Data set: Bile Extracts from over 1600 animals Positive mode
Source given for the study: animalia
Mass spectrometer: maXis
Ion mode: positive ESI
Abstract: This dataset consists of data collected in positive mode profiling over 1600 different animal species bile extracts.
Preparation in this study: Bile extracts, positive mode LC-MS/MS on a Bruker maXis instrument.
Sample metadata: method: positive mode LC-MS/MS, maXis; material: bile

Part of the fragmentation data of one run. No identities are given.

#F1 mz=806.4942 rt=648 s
<806.489, 100>;
<526.257, 99>;
<804.486, 49>;
<527.253, 40>;
<804.452, 33>;
<226.948, 22>;
<668.599, 17>;
<146.971, 15>;
<527.205, 11>;
<528.272, 11>

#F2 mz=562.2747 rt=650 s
<494.281, 100>;
<495.283, 45>;
<492.262, 18>;
<176.060, 11>;
<494.157, 10>;
<559.489, 9>;
<494.192, 8>;
<158.961, 7>;
<226.943, 6>;
<496.302, 6>

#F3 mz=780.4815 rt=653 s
<526.252, 100>;
<780.479, 90>;
<527.262, 25>;
<528.258, 15>;
<146.980, 11>;
<226.949, 11>;
<148.002, 10>;
<510.267, 9>;
<158.942, 8>;
<216.922, 7>

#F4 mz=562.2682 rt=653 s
<494.279, 100>;
<495.288, 24>;
<559.510, 14>;
<494.221, 14>;
<492.264, 12>;
<495.233, 10>;
<226.947, 8>;
<349.292, 6>;
<158.974, 6>;
<496.302, 6>

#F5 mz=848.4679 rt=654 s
<780.482, 100>;
<526.256, 40>;
<781.499, 28>;
<510.286, 21>;
<781.453, 17>;
<782.479, 14>;
<782.439, 13>;
<526.179, 10>;
<494.268, 9>;
<146.965, 9>

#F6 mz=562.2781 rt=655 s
<494.289, 100>;
<495.284, 23>;
<492.261, 11>;
<493.262, 9>;
<205.072, 5>;
<255.141, 4>;
<496.246, 4>;
<221.913, 4>

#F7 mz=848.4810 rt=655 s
<780.486, 100>;
<781.486, 47>;
<526.247, 23>;
<781.430, 20>;
<782.472, 18>;
<510.262, 13>;
<527.255, 12>;
<226.963, 10>;
<846.668, 8>;
<494.281, 8>

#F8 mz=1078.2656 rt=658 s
<1078.262, 100>;
<806.498, 20>;
<804.486, 13>;
<226.947, 9>;
<431.077, 7>;
<807.524, 7>;
<805.489, 7>;
<372.090, 7>;
<510.274, 6>;
<357.065, 6>

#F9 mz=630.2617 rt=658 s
<494.285, 100>;
<495.292, 21>;
<494.225, 10>;
<135.006, 9>;
<492.248, 9>;
<270.975, 7>;
<226.915, 7>;
<627.569, 6>;
<176.057, 6>;
<628.531, 5>

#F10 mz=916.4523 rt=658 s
<780.483, 100>;
<781.491, 43>;
<526.231, 17>;
<782.513, 17>;
<226.952, 13>;
<780.315, 11>;
<780.372, 9>;
<646.258, 8>;
<510.267, 7>;
<913.781, 6>

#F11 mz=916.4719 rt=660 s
<780.482, 100>;
<781.491, 50>;
<782.487, 17>;
<226.950, 11>;
<526.253, 11>;
<510.273, 11>;
<783.444, 9>;
<913.715, 8>;
<494.296, 8>;
<226.920, 7>

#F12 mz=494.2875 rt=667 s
<494.286, 100>;
<492.270, 10>;
<176.054, 3>;
<134.994, 3>;
<158.967, 3>

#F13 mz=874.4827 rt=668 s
<806.503, 100>;
<807.515, 54>;
<804.487, 30>;
<526.261, 30>;
<808.500, 16>;
<526.221, 14>;
<226.958, 14>;
<807.362, 13>;
<805.495, 12>;
<807.436, 11>

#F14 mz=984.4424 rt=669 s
<780.487, 100>;
<781.487, 38>;
<780.376, 13>;
<782.488, 13>;
<226.955, 9>;
<526.252, 8>;
<783.473, 8>;
<806.463, 6>;
<494.317, 6>;
<917.475, 5>

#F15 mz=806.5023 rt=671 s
<806.501, 100>;
<526.258, 88>;
<527.267, 30>;
<526.176, 16>;
<804.447, 15>;
<804.500, 12>;
<510.258, 11>;
<528.256, 7>;
<146.981, 7>;
<135.002, 5>

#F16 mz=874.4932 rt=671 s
<806.498, 100>;
<807.497, 37>;
<526.253, 31>;
<808.499, 29>;
<804.478, 23>;
<226.955, 12>;
<805.494, 11>;
<809.500, 10>;
<527.260, 10>;
<146.983, 10>

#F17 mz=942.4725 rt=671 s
<806.499, 100>;
<807.504, 53>;
<808.500, 28>;
<526.253, 26>;
<804.492, 21>;
<226.950, 14>;
<527.264, 13>;
<494.271, 11>;
<805.479, 10>;
<806.297, 9>

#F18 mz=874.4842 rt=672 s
<806.501, 100>;
<807.497, 33>;
<526.257, 29>;
<808.516, 24>;
<804.489, 22>;
<805.488, 15>;
<226.950, 14>;
<809.520, 13>;
<527.260, 12>;
<146.983, 9>

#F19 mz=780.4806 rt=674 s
<526.258, 100>;
<780.479, 95>;
<527.259, 33>;
<528.250, 12>;
<510.283, 9>;
<526.126, 7>;
<510.260, 7>;
<486.262, 5>;
<511.281, 5>;
<494.260, 4>

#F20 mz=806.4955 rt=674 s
<806.489, 100>;
<526.259, 89>;
<527.267, 29>;
<510.260, 15>;
<804.490, 14>;
<804.447, 11>;
<528.272, 11>;
<135.001, 11>;
<526.170, 10>;
<528.228, 8>

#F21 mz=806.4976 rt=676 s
<806.490, 100>;
<526.258, 88>;
<527.267, 22>;
<804.469, 18>;
<527.233, 13>;
<510.260, 12>;
<270.977, 11>;
<146.984, 10>;
<526.148, 9>;
<528.264, 8>

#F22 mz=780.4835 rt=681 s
<780.482, 100>;
<526.254, 91>;
<527.258, 25>;
<146.983, 13>;
<510.299, 10>;
<526.164, 8>;
<148.001, 7>;
<510.269, 6>;
<528.260, 6>;
<486.251, 6>

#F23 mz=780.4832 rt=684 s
<780.488, 100>;
<526.255, 80>;
<527.259, 28>;
<510.288, 15>;
<528.253, 9>;
<527.211, 6>;
<148.000, 6>;
<486.264, 6>;
<226.946, 6>;
<644.597, 6>

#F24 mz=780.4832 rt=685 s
<526.258, 100>;
<780.480, 92>;
<527.256, 24>;
<644.595, 20>;
<528.261, 15>;
<226.951, 11>;
<146.974, 10>;
<510.280, 8>;
<486.269, 7>;
<526.144, 7>

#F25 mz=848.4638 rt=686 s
<780.481, 100>;
<781.470, 55>;
<526.254, 29>;
<782.445, 16>;
<782.478, 15>;
<527.268, 15>;
<845.714, 9>;
<844.722, 9>;
<510.287, 8>;
<158.958, 7>

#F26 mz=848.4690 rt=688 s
<780.473, 100>;
<781.488, 44>;
<526.245, 27>;
<226.950, 23>;
<527.258, 17>;
<781.420, 13>;
<782.483, 13>;
<158.962, 12>;
<526.203, 10>;
<510.264, 9>

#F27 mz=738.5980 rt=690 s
<670.611, 100>;
<671.606, 47>;
<672.612, 15>;
<454.296, 8>;
<671.521, 5>;
<668.337, 4>;
<602.579, 3>;
<735.647, 3>;
<226.931, 3>;
<674.576, 3>

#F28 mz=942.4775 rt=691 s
<806.491, 100>;
<226.952, 81>;
<807.505, 57>;
<526.255, 25>;
<158.960, 19>;
<670.606, 16>;
<808.489, 15>;
<809.505, 13>;
<804.487, 13>;
<527.264, 10>

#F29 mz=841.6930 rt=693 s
<841.688, 100>;
<291.190, 17>;
<585.456, 16>;
<319.226, 12>;
<226.954, 9>;
<586.403, 7>;
<587.461, 6>;
<613.485, 6>;
<586.446, 6>;
<587.422, 6>

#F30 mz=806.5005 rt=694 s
<806.500, 100>;
<526.257, 67>;
<670.611, 54>;
<527.260, 25>;
<671.619, 17>;
<528.248, 6>;
<804.486, 6>;
<510.271, 4>;
<672.624, 4>;
<510.225, 4>

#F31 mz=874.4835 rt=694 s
<806.499, 100>;
<807.502, 50>;
<526.257, 26>;
<158.963, 21>;
<808.503, 19>;
<226.951, 17>;
<809.503, 10>;
<670.626, 8>;
<527.247, 8>;
<807.400, 7>

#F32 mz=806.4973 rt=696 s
<806.496, 100>;
<526.255, 75>;
<670.609, 30>;
<527.260, 19>;
<671.612, 13>;
<528.262, 8>;
<804.483, 6>;
<510.250, 4>;
<527.156, 3>;
<511.258, 3>

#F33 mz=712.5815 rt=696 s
<644.594, 100>;
<645.591, 50>;
<646.606, 10>;
<510.284, 5>;
<134.999, 5>;
<647.580, 4>;
<646.529, 3>;
<645.440, 3>;
<494.280, 2>;
<511.259, 2>

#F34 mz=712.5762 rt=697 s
<644.592, 100>;
<645.595, 43>;
<646.600, 12>;
<510.273, 7>;
<645.499, 5>;
<644.412, 4>;
<510.218, 2>;
<645.368, 2>;
<313.158, 2>;
<494.279, 2>

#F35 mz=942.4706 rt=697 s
<806.496, 100>;
<807.504, 54>;
<226.949, 28>;
<526.259, 24>;
<808.486, 22>;
<806.380, 12>;
<158.960, 10>;
<809.510, 8>;
<527.248, 7>;
<526.163, 5>

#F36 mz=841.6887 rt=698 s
<841.684, 100>;
<291.184, 23>;
<319.221, 21>;
<226.947, 20>;
<585.456, 14>;
<613.440, 9>;
<586.448, 9>;
<587.454, 9>;
<291.148, 8>;
<585.402, 7>

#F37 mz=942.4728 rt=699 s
<806.499, 100>;
<807.505, 67>;
<808.499, 24>;
<526.260, 21>;
<226.949, 18>;
<527.276, 9>;
<805.494, 7>;
<294.944, 7>;
<942.478, 6>;
<809.475, 6>

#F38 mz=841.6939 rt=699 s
<226.948, 100>;
<291.190, 91>;
<585.451, 89>;
<587.463, 53>;
<319.205, 49>;
<158.962, 42>;
<615.496, 30>;
<585.398, 30>;
<613.473, 30>;
<292.186, 28>

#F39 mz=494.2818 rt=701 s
<494.284, 100>;
<492.263, 16>;
<476.277, 4>;
<158.971, 4>;
<222.956, 3>

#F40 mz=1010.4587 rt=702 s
<806.495, 100>;
<807.498, 49>;
<808.502, 23>;
<226.951, 18>;
<526.262, 10>;
<809.486, 7>;
<158.956, 7>;
<808.416, 6>;
<806.314, 6>;
<804.489, 6>

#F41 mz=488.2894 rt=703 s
<488.292, 100>;
<470.278, 14>;
<413.276, 11>;
<414.265, 7>;
<158.964, 6>;
<470.211, 5>;
<260.103, 5>;
<218.057, 4>;
<283.017, 4>

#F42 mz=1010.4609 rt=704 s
<806.495, 100>;
<807.500, 58>;
<808.498, 23>;
<226.952, 16>;
<806.354, 14>;
<526.260, 14>;
<809.519, 10>;
<807.377, 8>;
<527.266, 6>;
<804.479, 5>

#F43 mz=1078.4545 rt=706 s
<806.492, 100>;
<807.500, 50>;
<226.953, 24>;
<808.509, 13>;
<942.484, 8>;
<526.219, 7>;
<294.944, 7>;
<526.266, 7>;
<942.421, 6>;
<944.470, 6>

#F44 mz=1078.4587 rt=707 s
<806.507, 100>;
<807.502, 57>;
<808.501, 29>;
<226.952, 24>;
<806.362, 14>;
<809.505, 9>;
<943.490, 7>;
<526.249, 5>;
<942.467, 5>;
<158.970, 5>

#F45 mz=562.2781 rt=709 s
<494.286, 100>;
<495.281, 37>;
<492.267, 24>;
<496.278, 9>;
<493.268, 8>;
<559.515, 6>;
<135.001, 6>;
<238.139, 5>

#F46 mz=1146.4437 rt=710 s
<806.498, 100>;
<807.508, 35>;
<226.950, 19>;
<808.499, 17>;
<355.064, 16>;
<942.477, 14>;
<429.083, 10>;
<942.431, 9>;
<806.352, 9>;
<874.497, 7>

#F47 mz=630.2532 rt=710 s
<494.275, 100>;
<495.288, 33>;
<492.265, 13>;
<493.268, 9>;
<494.168, 8>;
<627.407, 7>;
<628.586, 7>;
<496.295, 7>;
<226.950, 7>;
<301.136, 6>

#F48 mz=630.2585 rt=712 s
<494.282, 100>;
<495.280, 23>;
<492.277, 12>;
<492.247, 10>;
<226.949, 9>;
<158.963, 9>;
<301.113, 8>;
<135.001, 7>;
<561.272, 7>;
<240.913, 6>

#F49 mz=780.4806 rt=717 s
<526.258, 100>;
<780.483, 73>;
<486.260, 25>;
<527.261, 19>;
<184.059, 17>;
<148.003, 15>;
<510.273, 15>;
<146.984, 14>;
<528.267, 10>;
<527.222, 10>

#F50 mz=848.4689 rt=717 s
<780.484, 100>;
<781.483, 53>;
<526.255, 29>;
<782.495, 18>;
<527.273, 15>;
<783.490, 13>;
<146.980, 9>;
<158.963, 8>;
<646.195, 8>;
<646.246, 7>

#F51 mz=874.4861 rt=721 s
<806.498, 100>;
<807.503, 55>;
<526.258, 28>;
<808.500, 20>;
<527.263, 8>;
<807.386, 5>;
<809.452, 4>;
<809.519, 4>;
<527.221, 4>;
<806.285, 3>

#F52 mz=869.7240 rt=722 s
<806.494, 100>;
<526.262, 23>;
<807.486, 14>;
<867.710, 14>;
<226.952, 12>;
<867.659, 9>;
<804.476, 8>;
<867.582, 7>;
<291.193, 6>;
<158.960, 6>

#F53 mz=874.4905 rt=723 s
<806.501, 100>;
<807.502, 45>;
<526.257, 30>;
<808.507, 17>;
<527.258, 7>;
<806.325, 5>;
<528.262, 4>;
<809.493, 3>;
<807.353, 3>;
<804.482, 3>

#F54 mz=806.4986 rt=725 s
<806.497, 100>;
<526.257, 82>;
<527.260, 26>;
<528.258, 6>;
<510.264, 5>;
<804.490, 3>;
<146.982, 1>;
<526.085, 1>;
<672.621, 1>;
<527.141, 1>

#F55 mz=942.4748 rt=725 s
<806.496, 100>;
<807.501, 47>;
<808.505, 22>;
<526.256, 18>;
<527.263, 5>;
<809.517, 5>;
<226.946, 4>;
<804.494, 3>;
<809.443, 3>;
<940.738, 2>

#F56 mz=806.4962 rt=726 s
<806.497, 100>;
<526.254, 76>;
<527.260, 23>;
<528.259, 7>;
<804.480, 3>;
<510.248, 3>;
<526.118, 2>;
<527.162, 2>;
<529.257, 2>;
<511.265, 1>

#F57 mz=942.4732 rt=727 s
<806.497, 100>;
<807.498, 50>;
<526.253, 21>;
<808.501, 20>;
<527.253, 5>;
<809.513, 4>;
<804.468, 3>;
<806.262, 3>;
<807.260, 2>;
<528.263, 2>

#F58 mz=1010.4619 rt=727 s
<806.494, 100>;
<807.498, 50>;
<808.496, 20>;
<526.258, 11>;
<809.497, 8>;
<804.484, 6>;
<943.485, 4>;
<527.261, 3>;
<875.476, 3>;
<874.416, 3>

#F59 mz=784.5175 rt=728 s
<486.265, 100>;
<148.002, 67>;
<184.074, 24>;
<487.267, 22>;
<504.272, 19>;
<659.497, 16>;
<781.481, 15>;
<527.268, 13>;
<784.519, 12>;
<780.485, 11>

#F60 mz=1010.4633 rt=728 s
<806.497, 100>;
<807.503, 47>;
<808.502, 16>;
<526.262, 9>;
<809.511, 6>;
<874.466, 4>;
<804.482, 4>;
<807.335, 4>;
<527.256, 3>;
<808.411, 3>
